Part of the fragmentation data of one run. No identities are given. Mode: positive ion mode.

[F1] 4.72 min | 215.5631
mz,intensity
77.037,13
81.070,6
95.085,5
96.089,5
99.087,4
101.062,4
102.046,4
105.033,100
115.074,5
115.963,4
131.084,5
131.930,5
160.989,22
178.979,5
179.004,29
181.120,5
191.160,9
194.008,4
195.192,4
197.013,27
197.055,5
197.978,4

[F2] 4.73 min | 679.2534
mz,intensity
83.087,4
85.069,4
160.994,6
179.001,10
197.018,4
215.022,4
246.177,4
317.147,4
337.106,84
338.107,19
363.216,8
365.137,100
365.236,6
366.140,30
367.149,8
368.165,4
445.265,5
469.047,4
538.182,4
619.220,11
620.224,4
621.230,4

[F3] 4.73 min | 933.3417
mz,intensity
149.059,11
160.989,11
173.092,4
179.003,14
197.013,12
223.029,5
249.048,7
347.007,4
364.997,4
365.138,5
371.083,9
389.095,10
411.234,5
451.055,9
469.052,19
470.049,5
617.966,4
619.228,100
620.232,25
621.229,16
637.248,7
641.402,6

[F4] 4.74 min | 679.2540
mz,intensity
113.047,4
133.101,4
134.044,5
149.060,19
160.991,14
197.016,6
243.100,6
263.230,5
266.017,5
281.954,4
337.109,46
338.109,24
339.113,6
365.138,100
365.417,5
366.140,23
371.084,10
389.093,6
522.237,5
619.218,13
620.240,6
677.353,5

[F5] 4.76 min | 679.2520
mz,intensity
123.039,3
185.134,3
229.079,4
267.057,4
337.044,3
337.103,45
338.113,5
363.157,3
365.138,100
366.141,37
619.222,11
621.234,4
677.357,3

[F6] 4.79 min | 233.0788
mz,intensity
98.987,6
105.033,9
120.081,8
121.100,8
148.985,9
195.092,7
215.022,9
227.100,8
233.079,100

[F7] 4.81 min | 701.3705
mz,intensity
99.080,7
109.104,6
133.090,7
149.059,10
156.150,7
160.990,8
193.084,7
337.108,8
341.193,7
377.229,7
386.230,11
389.052,9
392.156,6
407.060,29
408.056,11
409.050,7
416.281,6
479.283,7
539.319,22
577.113,7
592.419,8
701.373,100

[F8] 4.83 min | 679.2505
mz,intensity
157.053,5
175.114,5
179.078,5
198.125,5
199.148,5
217.161,4
219.150,4
227.924,5
245.225,7
253.147,4
262.120,4
303.082,4
337.107,39
338.107,11
339.107,9
361.278,4
365.138,100
365.184,7
366.139,18
517.282,4
677.412,6
677.459,4

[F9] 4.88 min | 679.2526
mz,intensity
97.066,6
133.101,6
163.061,5
176.052,4
207.069,6
210.052,4
239.012,5
245.236,5
337.106,48
337.279,8
338.111,14
358.130,4
363.184,5
364.728,4
365.138,100
365.289,6
366.149,7
371.000,5
421.134,6
544.362,5
660.761,5
677.373,21

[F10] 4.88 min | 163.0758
mz,intensity
93.066,8
96.068,10
105.032,86
106.036,8
115.957,7
120.083,10
127.092,6
135.992,4
145.017,11
163.076,100

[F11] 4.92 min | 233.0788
mz,intensity
82.039,6
101.022,30
102.027,20
105.035,15
120.037,7
125.021,5
133.966,6
141.085,5
145.029,6
158.958,6
159.000,5
160.988,10
163.072,5
187.034,5
190.951,5
197.015,7
203.086,6
209.064,5
210.954,6
213.092,9
218.070,6
233.082,100

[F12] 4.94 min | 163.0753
mz,intensity
77.038,10
93.072,12
105.034,24
106.037,11
107.085,12
113.007,14
115.963,9
119.053,13
132.967,7
139.053,12
145.101,8
152.094,13
163.077,100

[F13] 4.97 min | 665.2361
mz,intensity
80.052,4
133.085,3
150.098,4
155.103,6
163.067,3
167.110,3
198.977,3
219.077,3
257.115,3
259.084,3
337.104,61
338.111,17
341.676,4
351.055,5
351.122,100
352.120,14
353.123,5
382.703,3
391.146,3
412.152,4
461.069,3
645.556,3

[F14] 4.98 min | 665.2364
mz,intensity
337.106,87
338.108,21
339.114,4
348.238,3
351.122,100
352.082,4
352.126,24
353.132,3

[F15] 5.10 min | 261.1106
mz,intensity
77.041,6
184.001,8
203.164,8
209.993,11
215.023,7
228.991,6
261.108,100

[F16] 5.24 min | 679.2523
mz,intensity
337.106,100
338.111,24
365.136,59
366.140,14

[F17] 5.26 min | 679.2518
mz,intensity
337.106,100
338.109,17
365.138,48
366.142,13

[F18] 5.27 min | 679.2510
mz,intensity
107.086,3
337.105,100
338.107,16
339.108,4
365.138,54
366.139,11
676.405,6
677.416,4

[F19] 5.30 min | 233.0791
mz,intensity
90.904,10
97.066,7
105.027,7
118.963,6
123.042,6
130.937,11
145.001,9
150.933,5
175.973,7
182.908,9
198.017,4
233.081,100

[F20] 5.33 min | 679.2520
mz,intensity
319.197,6
337.106,65
337.205,6
338.109,12
365.138,100
366.144,29
367.143,3
676.402,7
676.899,3

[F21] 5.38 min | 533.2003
mz,intensity
105.033,56
106.036,6
160.991,9
163.076,32
164.078,5
179.001,7
197.013,11
215.023,7
301.110,22
362.128,100
363.131,12
399.113,6
503.140,15
504.143,5
521.148,4

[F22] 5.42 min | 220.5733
mz,intensity
77.038,12
91.054,14
95.048,17
97.102,6
105.032,100
106.037,9
106.924,6
116.998,7
131.977,6
132.974,11
150.985,15
160.992,22
163.074,9
167.038,6
168.995,10
169.030,6
179.002,35
191.028,7
197.012,47
198.017,11
209.011,7
215.024,72

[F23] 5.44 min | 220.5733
mz,intensity
77.038,19
95.049,7
105.034,100
106.036,16
117.000,4
117.070,4
121.098,4
132.977,4
150.980,5
160.991,23
161.995,7
162.808,4
163.075,8
166.982,10
177.013,4
179.000,23
180.009,10
182.984,6
197.011,30
209.063,5
212.985,13
215.023,37

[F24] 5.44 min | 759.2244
mz,intensity
99.081,4
105.032,4
160.990,17
163.076,8
179.002,18
197.012,13
215.025,7
319.051,4
381.101,6
382.107,3
399.112,11
400.116,4
417.078,17
419.075,5
435.089,100
436.094,21
437.087,29
438.099,4

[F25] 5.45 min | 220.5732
mz,intensity
78.041,4
81.033,4
105.034,100
106.035,6
111.051,3
117.000,4
128.061,5
144.996,5
150.983,4
157.054,6
160.990,11
163.075,17
164.807,5
166.983,4
170.994,4
179.003,30
179.994,6
184.965,5
197.015,22
208.960,7
211.997,8
215.028,20

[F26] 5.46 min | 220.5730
mz,intensity
77.037,8
83.084,3
105.034,100
106.030,5
117.002,10
136.971,4
150.989,5
160.989,11
163.076,10
164.987,6
179.003,10
191.062,3
197.013,13
204.969,5
209.065,8
212.985,3
215.023,20

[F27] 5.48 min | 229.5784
mz,intensity
95.082,6
105.033,100
147.979,8
153.007,6
155.984,6
160.993,17
166.001,7
170.067,7
172.954,6
179.001,22
185.007,6
187.988,5
191.030,7
196.804,6
197.009,8
199.017,6
201.785,7
205.798,5
209.060,7
215.023,46
217.077,7
218.076,6

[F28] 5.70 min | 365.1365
mz,intensity
85.101,14
88.860,3
89.059,30
97.063,4
99.114,5
112.034,3
116.987,3
120.991,3
133.034,4
133.085,5
149.130,3
151.057,3
163.105,5
167.052,3
176.971,3
177.112,3
195.123,8
203.006,3
211.113,3
221.183,3
243.102,4
365.138,100

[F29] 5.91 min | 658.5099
mz,intensity
85.100,52
89.059,85
99.116,15
113.132,14
117.090,14
125.130,7
127.146,19
133.086,94
177.113,56
178.117,8
183.212,9
221.139,24
227.240,11
265.162,10
271.268,8
283.175,9
309.179,7
315.287,15
459.277,18
641.484,80
642.490,20
658.514,100

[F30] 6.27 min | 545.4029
mz,intensity
86.103,1
87.042,1
89.060,1
115.963,2
123.045,2
133.086,1
304.232,1
331.242,1
337.119,1
338.108,2
465.349,1
482.732,1
484.583,1
487.366,3
498.977,1
503.326,1
507.373,1
525.429,2
542.967,1
543.280,1
543.386,1
545.403,100

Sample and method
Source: Homo sapiens
Mass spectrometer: maXis
Run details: extract: ethanol extraction; recent antibiotic use: <6 months; material: stool
Study: CMI - UVA Fecal Metabolomics 10.11.2018
MassIVE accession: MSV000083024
